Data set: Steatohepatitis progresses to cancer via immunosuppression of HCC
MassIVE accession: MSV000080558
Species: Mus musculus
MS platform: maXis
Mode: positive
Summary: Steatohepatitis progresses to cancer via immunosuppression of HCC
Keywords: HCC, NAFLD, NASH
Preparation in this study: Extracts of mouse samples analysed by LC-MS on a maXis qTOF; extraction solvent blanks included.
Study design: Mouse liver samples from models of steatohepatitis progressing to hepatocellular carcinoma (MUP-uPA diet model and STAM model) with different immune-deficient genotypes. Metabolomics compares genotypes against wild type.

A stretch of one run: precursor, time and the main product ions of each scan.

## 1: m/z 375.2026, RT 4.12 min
95.050,"254"
99.080,"153"
113.061,"252"
113.097,"221"
121.102,"226"
133.105,"208"
137.099,"191"
143.091,"163"
145.108,"168"
151.111,"191"
159.116,"175"
163.115,"275"
179.146,"308"
191.110,"554"
209.119,"999"
210.126,"158"
227.133,"463"
245.141,"514"
277.217,"338"
295.233,"437"
339.223,"178"
340.234,"221"
355.255,"170"
355.286,"183"
357.182,"178"
357.243,"310"
373.198,"178"
373.276,"272"

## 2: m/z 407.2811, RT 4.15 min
133.103,"149"
135.118,"128"
147.118,"146"
169.090,"139"
197.135,"124"
199.149,"190"
211.150,"124"
225.165,"148"
243.143,"164"
255.209,"137"
269.191,"129"
271.208,"215"
283.247,"153"
308.226,"140"
333.223,"126"
335.238,"272"
351.238,"202"
353.250,"999"
354.255,"267"
369.244,"412"
371.263,"778"
372.264,"291"
387.254,"599"
388.254,"140"
388.291,"185"
389.269,"726"
405.263,"244"
407.277,"675"

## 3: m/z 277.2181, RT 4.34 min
86.095,"120"
93.067,"123"
97.063,"110"
116.056,"100"
131.084,"163"
144.101,"96"
149.132,"199"
161.101,"133"
161.132,"149"
162.107,"149"
175.148,"246"
186.093,"100"
186.139,"100"
195.139,"100"
221.157,"139"
223.070,"110"
227.127,"110"
241.211,"136"
242.163,"103"
242.184,"100"
246.136,"103"
258.169,"100"
259.168,"100"
260.147,"129"
265.138,"166"
267.137,"110"
267.183,"100"
277.221,"999"

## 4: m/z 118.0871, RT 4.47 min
99.046,"128"
118.088,"999"

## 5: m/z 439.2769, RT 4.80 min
131.072,"424"
131.087,"302"
139.081,"215"
143.087,"353"
159.121,"340"
175.114,"263"
181.108,"206"
196.126,"209"
205.129,"263"
225.166,"280"
245.145,"231"
335.240,"231"
351.234,"523"
353.243,"360"
369.246,"546"
371.263,"999"
387.252,"565"
389.264,"469"
403.246,"280"
404.252,"222"
405.265,"549"
407.276,"244"
421.260,"260"
422.254,"218"
423.276,"479"
437.261,"280"
437.300,"299"
439.273,"324"

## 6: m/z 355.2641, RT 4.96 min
81.072,"96"
86.095,"100"
107.086,"115"
117.065,"81"
131.084,"107"
137.104,"92"
151.111,"107"
157.102,"153"
159.116,"107"
169.100,"100"
171.122,"121"
199.150,"175"
201.170,"100"
205.121,"82"
213.165,"316"
214.174,"88"
227.186,"96"
229.814,"84"
233.153,"84"
238.187,"94"
241.184,"109"
245.153,"107"
252.223,"88"
294.239,"92"
319.192,"94"
337.232,"90"
353.245,"746"
355.264,"999"

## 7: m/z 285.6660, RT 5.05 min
109.102,"242"
123.124,"189"
128.038,"189"
140.077,"174"
147.118,"294"
151.072,"210"
156.079,"179"
161.072,"321"
175.090,"195"
185.137,"205"
206.115,"552"
215.126,"352"
224.097,"226"
224.129,"804"
233.133,"973"
239.176,"221"
242.140,"541"
251.142,"710"
254.144,"331"
260.152,"999"
262.713,"242"
263.146,"284"
263.310,"179"
265.977,"226"
267.174,"210"
269.111,"310"
272.160,"678"
273.156,"179"

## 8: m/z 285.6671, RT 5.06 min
118.086,"180"
135.012,"180"
143.058,"307"
144.097,"180"
145.061,"217"
145.087,"201"
153.072,"180"
163.068,"481"
196.120,"174"
197.107,"174"
215.128,"814"
224.022,"196"
224.129,"999"
225.139,"233"
227.114,"280"
233.136,"682"
241.130,"185"
242.139,"835"
249.161,"270"
250.147,"196"
251.142,"851"
257.252,"180"
260.150,"788"
263.162,"486"
266.193,"180"
272.157,"751"
274.144,"206"
275.174,"285"

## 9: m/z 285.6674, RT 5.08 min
81.069,"122"
119.097,"166"
142.049,"133"
159.119,"199"
161.130,"140"
177.093,"295"
182.080,"125"
190.098,"214"
197.111,"195"
211.120,"177"
214.124,"159"
215.124,"302"
217.075,"159"
224.128,"999"
232.134,"206"
233.132,"734"
234.131,"125"
242.141,"350"
251.141,"663"
253.092,"140"
254.148,"361"
257.193,"247"
260.149,"918"
261.085,"125"
263.156,"332"
267.166,"310"
272.158,"509"
274.161,"221"

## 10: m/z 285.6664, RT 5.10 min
109.101,"251"
123.121,"214"
149.136,"164"
159.125,"251"
172.077,"160"
189.095,"228"
196.111,"169"
205.057,"178"
215.123,"529"
220.081,"219"
224.129,"967"
225.126,"187"
233.133,"999"
237.085,"228"
241.076,"210"
242.136,"570"
245.150,"265"
251.094,"219"
254.147,"169"
260.148,"561"
261.149,"319"
263.153,"488"
265.863,"178"
271.112,"219"
272.155,"524"
273.109,"214"
273.160,"260"
274.157,"237"

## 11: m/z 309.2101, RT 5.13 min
81.069,"227"
110.100,"176"
121.101,"267"
125.053,"204"
130.075,"170"
135.052,"176"
135.081,"170"
144.083,"193"
163.113,"159"
165.131,"165"
165.156,"216"
193.097,"182"
194.104,"182"
211.099,"199"
222.158,"193"
241.079,"204"
243.163,"170"
245.153,"233"
247.173,"443"
264.170,"500"
273.186,"335"
275.207,"216"
291.197,"999"
293.213,"267"
297.143,"182"
300.189,"170"
307.199,"216"
307.245,"233"

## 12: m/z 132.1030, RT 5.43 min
86.098,"726"
132.102,"999"

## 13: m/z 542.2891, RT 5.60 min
86.097,"37"
95.086,"33"
110.073,"27"
132.102,"170"
142.029,"30"
162.114,"999"
163.119,"128"
189.129,"48"
201.123,"38"
237.145,"35"
249.190,"31"
265.182,"32"
277.221,"32"
381.190,"48"
413.303,"38"
466.354,"53"
483.223,"111"
487.279,"34"
487.338,"27"
491.313,"27"
522.245,"41"
522.329,"27"
522.379,"32"
523.272,"31"
524.358,"27"
539.351,"36"
540.358,"45"
542.291,"316"

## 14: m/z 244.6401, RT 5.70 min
107.089,"132"
117.069,"78"
133.101,"76"
140.050,"81"
157.108,"87"
159.119,"74"
164.084,"81"
165.071,"94"
165.169,"119"
167.034,"67"
169.072,"65"
170.081,"92"
171.094,"67"
173.083,"76"
175.029,"107"
178.084,"78"
184.095,"87"
186.061,"81"
189.081,"76"
206.117,"96"
215.119,"179"
224.127,"943"
225.132,"132"
233.131,"999"
235.123,"99"
241.131,"119"
242.137,"809"
243.138,"199"

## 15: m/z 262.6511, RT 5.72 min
97.996,"61"
107.085,"136"
131.084,"90"
147.064,"90"
149.123,"72"
150.062,"82"
160.067,"69"
163.074,"82"
168.012,"77"
169.075,"149"
169.108,"61"
174.104,"64"
189.080,"87"
201.107,"85"
206.117,"207"
215.118,"300"
224.125,"999"
224.778,"95"
225.081,"82"
232.125,"67"
233.132,"958"
242.138,"584"
243.210,"95"
246.091,"79"
251.139,"161"
254.149,"190"
261.086,"79"
261.115,"79"

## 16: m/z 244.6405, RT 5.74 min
97.967,"85"
105.067,"78"
138.070,"103"
145.102,"136"
159.064,"85"
160.992,"85"
165.069,"87"
165.166,"100"
170.082,"106"
179.087,"112"
182.082,"148"
182.150,"94"
183.084,"100"
190.097,"78"
193.043,"75"
197.114,"118"
206.118,"217"
210.115,"94"
212.112,"97"
215.125,"103"
224.127,"667"
225.059,"75"
226.122,"121"
227.133,"100"
233.089,"94"
233.136,"477"
234.140,"121"
242.139,"999"

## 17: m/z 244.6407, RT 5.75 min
81.069,"316"
107.087,"151"
133.103,"102"
144.094,"73"
149.011,"57"
157.070,"65"
159.116,"98"
161.078,"77"
170.086,"80"
173.137,"57"
179.149,"80"
182.080,"67"
184.098,"57"
185.138,"59"
190.101,"71"
193.097,"67"
193.121,"65"
197.109,"163"
200.107,"61"
206.115,"73"
215.122,"143"
215.233,"57"
217.077,"65"
224.125,"453"
233.134,"999"
233.242,"57"
234.137,"61"
242.139,"650"

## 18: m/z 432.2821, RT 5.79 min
121.103,"125"
135.122,"81"
139.054,"91"
145.105,"166"
147.118,"144"
157.099,"85"
171.120,"112"
177.128,"88"
187.149,"137"
199.152,"148"
213.166,"204"
217.127,"88"
231.172,"102"
253.188,"94"
255.219,"113"
355.266,"96"
361.255,"84"
377.231,"81"
379.259,"83"
395.293,"130"
413.307,"999"
414.237,"98"
414.311,"392"
415.286,"144"
415.321,"166"
430.304,"231"
430.338,"93"
432.282,"422"

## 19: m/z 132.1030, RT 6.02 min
86.096,"878"
132.102,"999"

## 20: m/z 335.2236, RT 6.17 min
104.074,"102"
117.070,"170"
124.111,"151"
125.128,"106"
131.087,"112"
147.118,"109"
155.095,"99"
162.101,"106"
168.091,"90"
185.112,"96"
185.134,"99"
231.112,"125"
242.138,"112"
242.200,"90"
245.200,"138"
254.160,"118"
272.211,"102"
279.230,"128"
280.156,"109"
297.139,"128"
300.211,"170"
316.285,"195"
317.212,"231"
317.299,"99"
319.263,"179"
324.166,"90"
333.201,"208"
335.219,"999"

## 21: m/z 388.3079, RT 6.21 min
81.068,"201"
85.028,"448"
95.090,"212"
99.043,"236"
109.103,"201"
124.037,"165"
130.050,"232"
144.100,"169"
147.121,"248"
155.110,"181"
158.097,"181"
159.118,"197"
161.098,"271"
171.120,"173"
215.137,"165"
231.177,"173"
263.248,"157"
285.186,"157"
287.200,"268"
325.258,"161"
337.257,"374"
353.247,"275"
355.266,"378"
369.245,"185"
371.249,"212"
373.269,"334"
386.311,"216"
388.306,"999"

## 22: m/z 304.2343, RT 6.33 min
87.028,"108"
95.085,"220"
109.101,"158"
111.086,"123"
123.125,"116"
125.071,"108"
131.081,"150"
151.149,"177"
152.843,"112"
169.128,"131"
189.141,"135"
191.194,"147"
197.027,"135"
198.096,"123"
199.155,"116"
206.120,"147"
233.120,"123"
250.254,"204"
252.216,"154"
256.265,"158"
273.144,"127"
276.099,"174"
276.152,"116"
285.125,"166"
287.208,"999"
288.209,"316"
291.174,"123"
304.234,"567"

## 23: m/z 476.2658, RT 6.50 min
95.087,"71"
119.087,"999"
120.090,"104"
121.102,"93"
125.094,"92"
135.082,"409"
161.134,"79"
165.092,"90"
173.093,"74"
175.119,"79"
181.128,"65"
221.157,"83"
223.177,"74"
233.158,"83"
249.186,"78"
281.135,"102"
302.151,"67"
347.220,"65"
386.212,"65"
415.212,"596"
426.304,"70"
461.327,"149"
462.344,"113"
473.307,"88"
473.332,"72"
474.291,"77"
474.326,"143"
476.266,"514"

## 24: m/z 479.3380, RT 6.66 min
81.070,"388"
109.101,"453"
119.086,"532"
137.101,"408"
165.092,"513"
179.053,"651"
184.074,"999"
189.133,"460"
205.164,"329"
209.156,"348"
221.159,"526"
246.163,"361"
278.227,"375"
279.234,"335"
313.219,"598"
347.219,"526"
349.216,"427"
378.250,"690"
443.315,"473"
444.319,"388"
449.258,"394"
459.320,"342"
461.327,"821"
462.293,"473"
476.305,"348"
476.364,"434"
477.313,"670"
479.334,"979"

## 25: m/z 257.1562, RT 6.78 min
93.070,"200"
107.082,"192"
109.102,"102"
149.059,"166"
151.071,"113"
170.080,"141"
171.091,"92"
177.087,"236"
181.059,"92"
189.046,"159"
190.095,"100"
192.107,"100"
206.115,"108"
207.125,"141"
216.068,"187"
216.129,"210"
217.074,"154"
219.121,"110"
224.125,"95"
225.136,"669"
226.134,"133"
231.176,"113"
233.136,"143"
234.141,"999"
237.143,"446"
243.144,"271"
245.142,"172"
246.152,"948"

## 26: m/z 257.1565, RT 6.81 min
93.070,"118"
107.084,"129"
119.084,"109"
121.099,"81"
123.047,"75"
133.100,"79"
141.025,"118"
161.138,"81"
167.040,"73"
169.073,"124"
171.088,"174"
177.090,"116"
186.087,"88"
199.065,"165"
199.122,"75"
216.128,"180"
225.132,"604"
225.812,"79"
231.847,"77"
233.136,"238"
234.140,"999"
235.141,"122"
237.146,"268"
239.126,"90"
243.136,"109"
246.151,"489"
247.140,"79"
255.156,"114"

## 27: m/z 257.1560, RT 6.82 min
109.099,"69"
121.103,"114"
158.109,"66"
160.127,"83"
161.131,"62"
166.074,"62"
169.901,"66"
170.070,"78"
178.096,"137"
179.038,"66"
197.099,"105"
206.123,"67"
216.133,"188"
217.079,"106"
225.110,"98"
225.139,"999"
225.881,"87"
233.144,"92"
234.142,"899"
236.081,"66"
237.145,"199"
243.142,"99"
246.151,"532"
247.096,"69"
248.145,"62"

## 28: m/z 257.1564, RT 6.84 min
81.070,"100"
93.070,"138"
107.085,"191"
110.975,"100"
131.079,"152"
147.121,"174"
172.094,"94"
177.089,"155"
178.101,"113"
182.089,"174"
184.094,"166"
190.096,"194"
197.098,"100"
199.105,"102"
201.052,"108"
203.061,"136"
216.126,"158"
218.076,"108"
225.136,"999"
233.136,"136"
234.139,"698"
235.092,"125"
236.140,"100"
237.144,"362"
239.153,"144"
245.132,"97"
246.146,"349"
247.153,"133"

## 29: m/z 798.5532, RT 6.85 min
135.117,"29"
137.133,"39"
147.119,"30"
238.254,"52"
243.213,"82"
247.172,"33"
261.225,"92"
307.265,"999"
308.268,"210"
318.307,"33"
329.249,"94"
337.256,"29"
347.258,"55"
355.265,"93"
357.280,"449"
358.283,"92"
373.271,"55"
375.290,"61"
389.235,"32"
406.266,"181"
407.267,"37"
408.310,"100"
409.314,"46"
410.269,"187"
410.328,"110"
411.218,"41"
411.268,"28"
785.602,"81"

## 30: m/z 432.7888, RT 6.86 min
119.087,"618"
135.080,"111"
161.136,"98"
195.145,"100"
215.182,"127"
247.157,"94"
275.202,"109"
281.139,"100"
309.248,"94"
333.207,"117"
357.279,"999"
358.287,"215"
389.204,"129"
394.262,"109"
395.230,"166"
396.273,"100"
403.279,"285"
412.278,"667"
412.771,"406"
413.234,"445"
414.328,"98"
415.113,"107"
415.218,"207"
415.319,"113"
421.282,"611"
421.779,"193"
423.280,"100"
431.251,"275"

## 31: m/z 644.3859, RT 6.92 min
91.040,"42"
93.069,"33"
121.108,"38"
123.118,"39"
143.075,"33"
145.051,"95"
146.055,"43"
163.061,"329"
169.053,"34"
183.117,"30"
187.149,"31"
211.156,"29"
211.206,"252"
221.144,"31"
229.224,"38"
233.116,"31"
285.244,"259"
286.247,"75"
303.255,"999"
304.256,"178"
325.115,"65"
357.274,"36"
447.280,"50"
465.309,"56"
629.441,"29"
641.360,"38"
642.439,"57"
644.378,"108"

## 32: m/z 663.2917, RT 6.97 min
95.087,"30"
135.118,"23"
147.115,"20"
155.013,"167"
171.117,"24"
173.022,"26"
184.074,"20"
229.047,"66"
234.979,"62"
247.062,"76"
282.280,"44"
291.008,"29"
309.018,"69"
319.267,"28"
337.277,"999"
338.281,"196"
339.280,"25"
355.267,"20"
383.050,"27"
401.064,"28"
491.282,"29"
627.266,"38"
645.273,"97"
646.286,"33"
646.321,"21"
661.418,"26"
663.291,"156"

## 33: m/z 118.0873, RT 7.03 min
115.053,"63"
118.088,"999"

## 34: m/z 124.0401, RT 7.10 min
122.018,"49"
124.041,"999"

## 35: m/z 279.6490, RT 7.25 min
81.070,"511"
95.085,"212"
104.108,"891"
107.050,"149"
109.100,"221"
112.959,"149"
112.991,"235"
118.920,"181"
131.004,"221"
133.106,"244"
136.932,"325"
163.112,"208"
167.047,"163"
170.922,"154"
172.948,"194"
180.958,"271"
184.075,"999"
185.078,"303"
190.969,"276"
198.971,"583"
210.973,"221"
216.981,"163"
228.980,"194"
240.097,"303"
244.028,"158"
250.113,"163"
257.112,"217"
258.039,"217"

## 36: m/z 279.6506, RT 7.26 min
95.085,"146"
104.108,"264"
109.101,"71"
112.994,"129"
113.968,"99"
118.922,"187"
121.102,"88"
125.001,"107"
135.121,"125"
136.931,"189"
149.093,"84"
168.031,"80"
172.955,"90"
179.112,"73"
184.076,"999"
185.082,"135"
190.958,"88"
198.973,"144"
210.970,"127"
216.978,"168"
230.999,"97"
240.109,"195"
252.143,"112"
260.053,"103"
261.184,"82"

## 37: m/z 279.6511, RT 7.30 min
81.068,"488"
95.089,"135"
104.108,"999"
109.093,"176"
112.992,"476"
113.966,"188"
118.919,"147"
133.072,"282"
136.929,"153"
149.001,"217"
149.099,"159"
154.944,"259"
162.944,"335"
166.067,"200"
167.049,"159"
180.957,"147"
181.144,"153"
184.077,"552"
191.077,"229"
191.143,"170"
198.971,"276"
216.982,"388"
223.177,"153"
240.108,"447"
246.994,"170"
263.243,"188"
270.045,"170"
278.014,"200"

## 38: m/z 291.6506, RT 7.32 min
83.049,"275"
86.092,"486"
91.059,"257"
95.085,"257"
104.092,"266"
104.110,"999"
109.055,"247"
114.001,"421"
124.998,"458"
144.040,"330"
149.010,"312"
154.941,"357"
162.949,"477"
167.023,"238"
184.074,"733"
185.091,"770"
187.144,"247"
188.062,"266"
189.040,"376"
190.961,"312"
193.108,"284"
198.976,"266"
210.968,"788"
216.979,"696"
246.988,"238"
250.967,"275"
260.234,"513"
283.153,"715"

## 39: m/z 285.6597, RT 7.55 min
102.946,"609"
112.991,"350"
119.930,"280"
121.018,"370"
136.935,"509"
158.171,"350"
166.070,"300"
167.018,"270"
167.053,"250"
172.973,"390"
178.058,"410"
180.958,"929"
181.028,"380"
184.073,"999"
185.081,"460"
188.930,"360"
192.960,"749"
198.965,"400"
228.978,"519"
236.996,"420"
240.106,"260"
247.118,"250"
258.049,"430"
266.286,"519"
267.886,"310"
272.965,"320"
276.849,"689"
277.154,"599"

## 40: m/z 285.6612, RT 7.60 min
104.107,"293"
112.990,"111"
118.921,"161"
131.003,"99"
154.940,"347"
166.058,"91"
167.046,"95"
172.960,"227"
180.961,"128"
184.078,"999"
185.080,"95"
187.968,"169"
188.148,"103"
192.957,"173"
196.000,"107"
211.969,"95"
216.972,"116"
228.981,"149"
244.030,"91"
247.132,"153"
254.007,"103"
263.132,"99"
267.802,"145"
268.156,"149"
276.879,"103"
277.156,"541"
280.305,"103"
284.064,"103"

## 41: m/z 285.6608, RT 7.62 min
104.110,"298"
105.084,"182"
112.989,"254"
118.918,"210"
125.004,"138"
131.000,"160"
131.035,"138"
141.090,"127"
149.017,"171"
154.945,"270"
162.948,"409"
167.045,"121"
172.961,"155"
175.151,"144"
180.961,"276"
184.077,"999"
197.985,"138"
198.973,"761"
199.980,"166"
210.969,"171"
228.986,"397"
239.157,"188"
258.026,"188"
265.135,"121"
266.292,"364"
268.157,"138"
277.154,"248"
284.141,"182"

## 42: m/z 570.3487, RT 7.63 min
104.107,"191"
105.110,"34"
110.062,"26"
122.061,"237"
123.065,"35"
125.003,"53"
140.072,"197"
146.981,"31"
158.083,"277"
176.096,"213"
184.076,"787"
185.080,"42"
220.039,"79"
276.067,"84"
438.298,"65"
496.342,"51"
498.304,"48"
509.268,"106"
510.276,"33"
516.311,"500"
517.314,"198"
534.322,"68"
536.338,"28"
552.342,"37"
567.404,"26"
568.339,"164"
568.408,"28"
570.351,"999"

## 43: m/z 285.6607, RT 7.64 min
98.975,"94"
104.109,"214"
112.992,"293"
118.920,"364"
154.941,"139"
167.028,"143"
172.955,"94"
175.025,"98"
180.954,"109"
184.077,"999"
210.967,"218"
210.983,"218"
216.982,"210"
226.016,"105"
228.981,"327"
239.140,"124"
239.236,"128"
240.021,"124"
240.104,"90"
249.141,"98"
256.997,"135"
266.290,"116"
268.143,"109"
268.304,"120"
275.164,"101"
275.828,"94"
276.803,"105"
277.160,"319"

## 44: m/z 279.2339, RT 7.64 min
79.053,"73"
81.069,"131"
83.051,"83"
88.037,"60"
95.085,"211"
123.119,"128"
124.123,"81"
125.000,"73"
125.129,"68"
129.057,"65"
147.083,"83"
153.021,"75"
165.129,"75"
167.041,"83"
168.114,"75"
169.120,"63"
173.135,"75"
176.982,"81"
183.139,"60"
184.079,"65"
195.178,"60"
222.035,"70"
223.167,"128"
240.093,"65"
248.026,"60"
258.114,"111"
269.155,"65"
279.237,"999"

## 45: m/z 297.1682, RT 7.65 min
95.089,"653"
123.125,"410"
135.120,"384"
151.022,"397"
151.120,"371"
163.150,"474"
165.040,"359"
180.957,"525"
213.960,"333"
214.945,"487"
216.983,"423"
237.993,"730"
240.964,"333"
252.965,"487"
254.004,"397"
256.006,"999"
261.139,"333"
261.234,"397"
267.827,"346"
270.285,"525"
274.027,"615"
276.892,"410"
277.153,"756"
277.220,"525"
278.221,"461"
279.336,"397"
286.161,"384"
294.327,"448"

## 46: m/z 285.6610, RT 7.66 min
95.083,"119"
104.106,"239"
118.923,"201"
120.941,"136"
121.020,"130"
131.000,"163"
137.061,"130"
158.043,"163"
172.953,"261"
180.958,"163"
181.034,"136"
184.076,"999"
190.961,"337"
198.972,"130"
202.982,"141"
208.008,"157"
216.985,"141"
228.984,"163"
236.981,"174"
240.102,"136"
240.258,"223"
268.150,"304"
268.302,"402"
276.812,"168"
276.862,"157"
277.123,"147"
277.160,"787"
284.128,"130"

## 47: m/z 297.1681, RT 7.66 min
95.053,"353"
95.085,"441"
97.101,"539"
136.932,"450"
148.041,"362"
154.941,"881"
165.084,"294"
167.097,"304"
168.088,"313"
184.077,"813"
188.927,"304"
196.934,"431"
198.093,"333"
216.061,"323"
219.217,"392"
237.227,"294"
252.968,"284"
254.027,"450"
256.006,"480"
258.038,"401"
270.273,"392"
270.969,"950"
274.020,"382"
277.157,"999"
277.212,"304"
282.254,"411"
283.947,"304"
294.150,"666"

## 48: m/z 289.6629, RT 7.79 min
84.086,"500"
93.073,"596"
95.087,"967"
107.052,"435"
109.102,"403"
121.100,"387"
125.135,"370"
133.071,"500"
137.001,"483"
165.033,"403"
166.098,"370"
184.077,"999"
188.926,"677"
212.926,"451"
213.144,"370"
237.158,"435"
240.101,"532"
240.957,"548"
247.120,"644"
252.952,"419"
255.996,"548"
256.313,"628"
262.097,"451"
277.008,"419"
279.171,"435"
281.172,"660"
284.047,"516"
288.147,"548"

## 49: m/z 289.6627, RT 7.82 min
83.092,"366"
104.109,"402"
125.000,"524"
136.997,"463"
153.135,"292"
177.055,"475"
181.058,"305"
184.076,"536"
191.025,"280"
194.068,"341"
209.126,"767"
224.136,"390"
240.103,"999"
240.957,"414"
242.104,"292"
244.754,"524"
256.013,"402"
258.041,"305"
259.136,"329"
261.139,"305"
266.130,"390"
268.131,"292"
274.020,"280"
276.018,"280"
277.146,"390"
281.160,"634"

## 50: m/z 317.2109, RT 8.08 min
84.081,"42"
98.981,"38"
99.081,"53"
117.069,"38"
125.095,"38"
152.042,"60"
157.134,"36"
163.116,"44"
172.078,"30"
179.112,"39"
179.144,"38"
188.145,"36"
212.034,"30"
228.978,"30"
231.059,"44"
236.127,"45"
240.221,"53"
254.061,"50"
254.122,"45"
258.108,"35"
260.999,"35"
264.174,"38"
274.175,"42"
296.169,"39"
306.703,"70"
308.116,"35"
309.145,"44"
317.209,"999"

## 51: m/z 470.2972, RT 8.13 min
85.027,"43"
97.067,"27"
97.102,"92"
98.984,"334"
111.122,"50"
116.996,"38"
125.136,"43"
155.012,"999"
156.015,"49"
161.135,"30"
173.022,"237"
174.021,"33"
184.077,"28"
221.227,"37"
229.050,"520"
230.060,"77"
254.279,"26"
293.318,"32"
297.284,"62"
298.298,"32"
327.296,"43"
395.261,"40"
428.217,"74"
437.338,"30"
467.330,"67"
468.310,"41"
468.348,"62"
470.297,"162"
